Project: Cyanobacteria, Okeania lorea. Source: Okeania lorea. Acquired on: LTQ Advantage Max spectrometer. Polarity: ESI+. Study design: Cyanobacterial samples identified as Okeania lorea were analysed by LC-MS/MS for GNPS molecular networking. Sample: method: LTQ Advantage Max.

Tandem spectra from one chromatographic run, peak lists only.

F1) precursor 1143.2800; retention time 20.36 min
mz = 996.808, 995.893, 997.792
RelativeIntensity = 1000, 394, 385

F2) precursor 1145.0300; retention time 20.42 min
mz = 997.893, 998.814, 997.240, 1085.690, 999.827
RelativeIntensity = 1000, 480, 342, 187, 94

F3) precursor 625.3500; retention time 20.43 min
mz = 607.272, 538.372, 565.263, 581.299, 521.332, 566.274, 539.319, 537.496, 608.254, 582.344, 522.306
RelativeIntensity = 1000, 1000, 568, 547, 288, 204, 174, 173, 148, 78, 55

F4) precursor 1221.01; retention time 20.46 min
mz = 945.987, 908.535, 963.230, 1154.963, 1020.289, 997.727, 1073.775, 934.907, 710.713, 1155.730, 1089.797, 1188.012, 1192.260, 961.648
RelativeIntensity = 1000, 568, 454, 440, 355, 343, 342, 312, 304, 297, 295, 286, 262, 261

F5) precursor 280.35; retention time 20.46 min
mz = 263.229, 245.123
RelativeIntensity = 1000, 484

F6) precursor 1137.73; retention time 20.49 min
mz = 1106.880, 1060.076, 1108.961, 1040.228, 1069.956, 854.765, 700.711, 837.015, 952.052, 704.090, 764.723, 1079.571, 868.745, 1010.814
RelativeIntensity = 1000, 202, 191, 156, 143, 107, 98, 97, 96, 90, 78, 78, 77, 75

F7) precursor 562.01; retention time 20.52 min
mz = 319.280, 488.159, 277.162, 189.048, 530.274, 544.760, 524.153, 488.913, 263.306, 513.091, 543.852, 531.569, 534.893, 376.174
RelativeIntensity = 1000, 708, 511, 298, 297, 286, 254, 243, 241, 239, 234, 217, 193, 184

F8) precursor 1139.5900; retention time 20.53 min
mz = 1011.866, 1106.838, 855.710, 1076.780, 1108.063, 507.293, 1070.615, 836.942, 1094.727, 500.109, 933.904, 781.509, 1092.768, 437.355
RelativeIntensity = 1000, 482, 439, 397, 300, 249, 248, 228, 222, 219, 203, 183, 173, 141

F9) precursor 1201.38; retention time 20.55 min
mz = 1054.779, 1053.839, 1055.836, 1143.959, 1056.983
RelativeIntensity = 1000, 651, 357, 103, 66

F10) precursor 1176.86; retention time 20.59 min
mz = 1029.590, 1030.619, 1031.692, 1143.595, 997.248, 662.388, 1110.603, 987.749, 1112.834, 1070.476, 972.738, 1014.293, 749.636, 1015.842
RelativeIntensity = 1000, 915, 300, 208, 186, 165, 125, 117, 97, 87, 75, 73, 72, 64

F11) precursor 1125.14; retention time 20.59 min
mz = 1080.472, 1081.559, 979.639, 1082.726, 998.633, 1107.489, 1097.564, 688.111, 925.570, 978.525, 1090.504, 879.227, 585.129, 1096.376
RelativeIntensity = 1000, 689, 159, 158, 151, 134, 117, 114, 113, 113, 100, 96, 86, 82

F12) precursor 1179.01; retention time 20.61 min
mz = 1031.634, 580.368, 899.839, 807.534, 1145.914, 1157.955, 1113.982, 923.017, 676.569, 841.055, 1115.816
RelativeIntensity = 1000, 278, 255, 183, 166, 164, 162, 106, 91, 79, 47

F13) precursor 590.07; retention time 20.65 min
mz = 516.503, 517.352, 573.185, 500.369, 572.377, 557.632, 513.128, 571.390, 552.844, 536.721, 531.613
RelativeIntensity = 1000, 339, 152, 124, 116, 103, 79, 57, 55, 51, 51

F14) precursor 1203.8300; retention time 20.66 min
mz = 1056.846, 1057.806, 1055.977, 1058.886, 1144.769
RelativeIntensity = 1000, 327, 188, 75, 72

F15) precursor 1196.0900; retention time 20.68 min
mz = 1164.807, 1053.507, 1127.262, 912.776, 1173.279, 925.425, 1166.177, 999.748, 1165.527, 1069.701, 692.345, 1132.510, 1119.866, 671.328
RelativeIntensity = 1000, 591, 531, 430, 296, 289, 281, 232, 224, 173, 153, 153, 146, 141

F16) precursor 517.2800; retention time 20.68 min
mz = 489.212, 361.265, 498.817, 486.385, 292.834, 257.154, 451.398, 245.150, 487.396, 447.506, 502.570, 272.208, 488.444, 413.429
RelativeIntensity = 1000, 785, 745, 642, 470, 458, 375, 362, 362, 320, 319, 253, 241, 238

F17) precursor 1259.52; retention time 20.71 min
mz = 1200.708, 1112.957, 1112.354, 1201.742, 1113.905, 1154.873
RelativeIntensity = 1000, 646, 341, 321, 263, 41

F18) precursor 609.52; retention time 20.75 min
mz = 591.283, 536.627, 531.397, 592.242
RelativeIntensity = 1000, 115, 105, 65

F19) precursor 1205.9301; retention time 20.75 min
mz = 1058.859, 1058.083, 1059.851, 1057.090
RelativeIntensity = 1000, 400, 190, 138

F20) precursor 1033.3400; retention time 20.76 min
mz = 1001.532, 745.262, 968.988, 1000.107, 842.588, 886.536, 969.667, 743.847, 419.836, 841.468, 389.295, 905.240, 840.527, 923.580
RelativeIntensity = 1000, 208, 199, 184, 155, 120, 102, 94, 90, 86, 85, 69, 68, 62

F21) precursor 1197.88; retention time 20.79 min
mz = 1166.157, 692.658, 1127.701, 941.736, 1164.827, 999.580, 1152.752, 1084.588, 926.659, 1133.548, 1010.846, 1055.173, 913.820, 683.467
RelativeIntensity = 1000, 697, 657, 548, 423, 376, 363, 346, 343, 329, 328, 318, 283, 258

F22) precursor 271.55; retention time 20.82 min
mz = 239.032, 159.000, 243.072, 253.037, 217.065, 256.088, 100.077, 255.162, 145.150, 202.999, 197.102, 173.146, 235.041, 200.161
RelativeIntensity = 1000, 403, 382, 349, 321, 314, 270, 228, 225, 203, 195, 182, 177, 146

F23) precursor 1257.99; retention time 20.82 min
mz = 1111.823, 1112.816, 1113.838
RelativeIntensity = 1000, 630, 105

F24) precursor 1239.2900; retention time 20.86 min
mz = 1060.208, 1092.164, 1028.135, 954.514, 1102.866, 976.527, 1202.711, 635.300, 1034.069, 1150.913, 1133.597, 905.673, 1001.661, 983.818
RelativeIntensity = 1000, 574, 297, 277, 242, 238, 217, 183, 181, 159, 153, 150, 118, 113

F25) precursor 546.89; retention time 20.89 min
mz = 529.582, 528.525, 485.305, 515.667, 430.330, 216.795, 478.581, 487.259, 262.258, 270.181, 511.305, 432.459, 488.703, 391.256
RelativeIntensity = 1000, 541, 219, 188, 164, 159, 151, 150, 147, 135, 106, 101, 98, 92

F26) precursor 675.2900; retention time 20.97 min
mz = 534.414, 657.317, 533.774, 656.679, 516.489
RelativeIntensity = 1000, 489, 176, 93, 66
